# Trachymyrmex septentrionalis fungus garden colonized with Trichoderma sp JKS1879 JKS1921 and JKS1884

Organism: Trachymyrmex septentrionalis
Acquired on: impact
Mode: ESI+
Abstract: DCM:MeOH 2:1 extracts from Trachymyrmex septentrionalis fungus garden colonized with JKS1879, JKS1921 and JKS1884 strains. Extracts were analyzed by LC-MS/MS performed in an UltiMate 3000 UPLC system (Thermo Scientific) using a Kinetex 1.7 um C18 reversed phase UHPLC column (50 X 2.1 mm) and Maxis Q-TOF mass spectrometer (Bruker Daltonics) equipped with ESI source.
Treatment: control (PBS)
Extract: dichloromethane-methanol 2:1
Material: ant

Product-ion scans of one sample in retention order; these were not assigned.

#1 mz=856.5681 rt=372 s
strong (>30%): 104.113 485.264 486.269 544.337
medium (5-30%): 146.986 147.120 339.290 399.222 498.303 545.341
weak (<5%): 109.113 207.098 228.966 231.173 271.177 327.198 351.175 361.284 430.211 452.363 483.274 544.530 546.325 547.350 560.999 593.363 637.208 712.434

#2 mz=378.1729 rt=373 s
strong (>30%): 178.035 304.136 360.162 378.172
medium (5-30%): 107.094 113.063 123.121 127.059 133.105 134.102 161.138 167.091 185.101 189.127 195.117 219.116 223.117 234.097 241.128 276.069 305.140 314.156 316.173 317.175 337.204 342.151 361.165 376.264

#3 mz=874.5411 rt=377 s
strong (>30%): 300.156 381.248 413.238 498.291 512.306 513.311 608.380 612.407 725.422
medium (5-30%): 282.147 296.197 313.187 412.255 414.243 438.267 509.309 523.323 609.381 613.413 625.370 626.425 711.404 726.423 736.436 824.488 839.536 840.543 853.554

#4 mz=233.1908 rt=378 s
strong (>30%): 107.054 135.084
medium (5-30%): 108.059 121.068 136.088 149.099 163.114

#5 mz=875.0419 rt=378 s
strong (>30%): 300.157 381.249 413.239 498.291 512.304 612.406 725.427
medium (5-30%): 256.299 282.146 286.141 296.198 399.222 412.255 414.243 499.291 509.311 513.312 523.325 608.380 613.411 625.362 626.373 626.429 711.403 726.416 736.427 839.537 840.553

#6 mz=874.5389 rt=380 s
strong (>30%): 498.291 612.407 839.538
medium (5-30%): 256.302 286.139 296.199 300.157 310.210 327.199 381.247 399.224 412.252 413.239 414.245 499.298 509.313 523.327 608.378 609.372 613.414 626.341 626.423 639.380 711.406 725.419 726.429 736.428 810.468

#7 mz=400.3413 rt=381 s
strong (>30%): 144.105 283.261 400.340
medium (5-30%): 115.960 123.124 126.983 133.981 136.069 168.009 239.238 240.244 258.247 284.264 284.309 289.965 341.273 353.950 398.174 398.243 398.373
weak (<5%): 97.103 146.980 200.087 211.110 224.204 266.278 319.145 321.242

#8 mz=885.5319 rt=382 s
strong (>30%): 300.155 413.239 498.293 634.390 725.425 861.524
medium (5-30%): 214.153 215.144 232.167 282.148 296.193 381.253 414.243 499.288 500.295 509.302 612.408 613.410 626.351 635.387 726.425 727.432 824.495 862.522 863.524
weak (<5%): 214.126 412.254 839.568

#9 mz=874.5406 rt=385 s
strong (>30%): 300.158 381.247 413.238 498.288 499.297 537.339 612.408 622.387 711.403 853.553
medium (5-30%): 282.145 296.195 297.204 382.252 414.240 426.266 482.297 509.305 538.339 613.410 623.398 626.356 639.379 712.408 750.449 810.473 811.480 854.552

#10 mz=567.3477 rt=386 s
strong (>30%): 256.129
medium (5-30%): 101.078 128.074 214.152 228.130 242.149 256.100 257.135 369.212 370.212 465.237 483.251 564.646 565.638
weak (<5%): 130.059 142.168 142.949 155.012 179.978 196.143 227.182 231.100 362.945 395.154 423.187

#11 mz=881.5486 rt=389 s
strong (>30%): 300.156 381.249 413.238 498.294 512.308 612.408 739.435
medium (5-30%): 282.145 296.196 382.254 412.257 414.239 499.298 509.306 513.310 523.324 608.376 609.380 613.411 626.424 725.419 726.425 736.437 740.441 838.507 839.536 840.538 853.551

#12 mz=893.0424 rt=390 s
strong (>30%): 300.153 413.241 498.291 512.305 513.310 634.393 739.435
medium (5-30%): 232.167 282.148 296.194 301.157 381.246 403.230 414.241 514.308 526.292 612.409 635.395 640.354 648.411 725.422 726.427 740.439 838.499 839.515 861.517 862.528 875.528

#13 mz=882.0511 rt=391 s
strong (>30%): 300.156 381.248 413.238 498.288 512.305 513.313 612.413 626.426 725.421 739.441 839.539
medium (5-30%): 296.200 313.187 327.207 382.251 412.252 414.240 426.270 509.310 514.311 523.323 537.339 608.370 613.411 640.367 740.443 824.500 840.545

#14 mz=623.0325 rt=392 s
strong (>30%): 477.989 540.006 558.017 623.032
medium (5-30%): 289.943 331.952 351.958 393.970 413.978 415.971 455.985 457.980 475.992 478.987 541.007
weak (<5%): 269.939 287.951 290.929 291.940 329.955 353.953 373.965 391.974 559.013

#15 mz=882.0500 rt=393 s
strong (>30%): 296.197 300.155 381.247 413.238 498.295 512.308 612.407 622.398 626.422 711.407 725.416 853.552
medium (5-30%): 282.142 301.161 327.199 414.238 426.264 509.311 513.310 537.333 538.341 613.415 623.388 627.424 726.416 750.448 825.502 854.549

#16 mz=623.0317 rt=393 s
strong (>30%): 477.989 540.007 558.016 623.033
medium (5-30%): 125.995 289.943 329.958 331.952 351.960 393.971 395.965 413.975 415.973 455.987 457.984 475.993 541.009
weak (<5%): 269.938 287.948 290.927 291.938 292.926 311.946 333.949 373.964 411.983 478.981 559.018

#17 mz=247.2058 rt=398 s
strong (>30%): 107.054 135.085 163.115
medium (5-30%): 108.058 121.068 124.092 136.088 164.119

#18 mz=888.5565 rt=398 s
strong (>30%): 300.154 413.241 512.308
medium (5-30%): 296.202 297.204 327.208 381.247 414.246 415.253 426.267 498.284 513.318 514.314 523.324 608.385 612.405 613.408 626.424 627.420 639.366 640.366 640.399 737.424 739.435 740.439 838.514 853.542 888.555

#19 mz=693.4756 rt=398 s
strong (>30%): 184.074 693.479
medium (5-30%): 512.308
weak (<5%): 159.123 177.000 185.078 230.145 262.087 274.926 337.253 365.317 386.122 404.349 406.359 451.263 513.333 534.161

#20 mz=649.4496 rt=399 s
strong (>30%): 649.450
medium (5-30%): 184.073 227.147 244.156 404.352
weak (<5%): 97.070 140.075 185.083 188.132 209.137 222.142 226.146 226.958 245.166 265.254 269.930 290.911 294.163 320.131 321.246 451.256 452.253 508.394 509.404 510.364 512.322 596.152

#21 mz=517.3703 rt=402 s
strong (>30%): 517.370
medium (5-30%): 184.074
weak (<5%): 159.124 161.008 218.124 285.121 288.151 325.136 473.319

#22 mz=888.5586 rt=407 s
strong (>30%): 300.154 413.241 512.306 513.310 612.406 739.438
medium (5-30%): 270.315 296.196 341.218 381.250 414.240 426.268 498.294 509.314 537.341 538.337 613.411 614.418 622.026 622.391 623.385 626.417 640.364 653.406 725.420 740.442 750.443 853.558

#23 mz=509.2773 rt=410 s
strong (>30%): 509.280
medium (5-30%): 104.113 112.121 184.073 256.294 262.960 283.239 284.337 309.256 312.326 347.224 360.034 370.351 390.251 395.258 397.116 433.286 451.206 453.174 453.224 506.540

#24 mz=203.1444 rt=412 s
strong (>30%): 107.054
medium (5-30%): 103.059 108.059 120.062 121.065 133.065 135.083 136.087 148.093 167.097
weak (<5%): 129.072 151.105 163.124 174.130

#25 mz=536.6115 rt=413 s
strong (>30%): 536.611
medium (5-30%): 284.331 340.317
weak (<5%): 102.098 103.094 161.145 163.146 184.074 230.925 246.197 282.276 283.260 284.293 286.008 382.339 534.596 534.998

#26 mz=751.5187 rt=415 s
strong (>30%): 751.519
weak (<5%): 117.083 121.066 126.062 164.013 168.070 175.956 177.112 184.078 184.132 191.147 203.072 213.092 221.091 245.144 284.333 325.251 398.254 399.138 399.847 425.205 430.343 462.246 511.146 591.941 689.408

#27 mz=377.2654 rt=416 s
strong (>30%): 157.104 159.119
medium (5-30%): 95.089 107.091 109.106 142.077 158.105 183.122 198.137 377.268
weak (<5%): 105.074 119.065 131.089 135.120 155.087 157.072 163.150 184.122 185.131 196.124 199.145 211.148 225.170 250.171 335.271 375.290

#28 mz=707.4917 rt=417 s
strong (>30%): 707.492
weak (<5%): 158.058 162.075 184.075 203.066 229.144 239.261 261.140 271.128 284.332 291.068 327.095 335.198 387.244 444.050 563.490 607.991 645.060

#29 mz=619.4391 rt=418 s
strong (>30%): 540.005 619.438
medium (5-30%): 331.952 393.971 413.975 415.975 455.989 475.992 477.988 558.017
weak (<5%): 267.943 269.937 287.949 288.931 289.946 309.953 329.957 333.952 351.957 352.944 353.958 373.965 391.975 395.967 457.982 541.008 559.019 602.026

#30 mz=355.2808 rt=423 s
strong (>30%): 355.281
medium (5-30%): 338.379
weak (<5%): 99.106 109.107 111.124 117.080 121.018 132.097 135.090 137.129 150.114 173.076 211.046 214.993 229.143 254.276 296.311 313.291 324.225 336.354 338.267 339.337 339.380
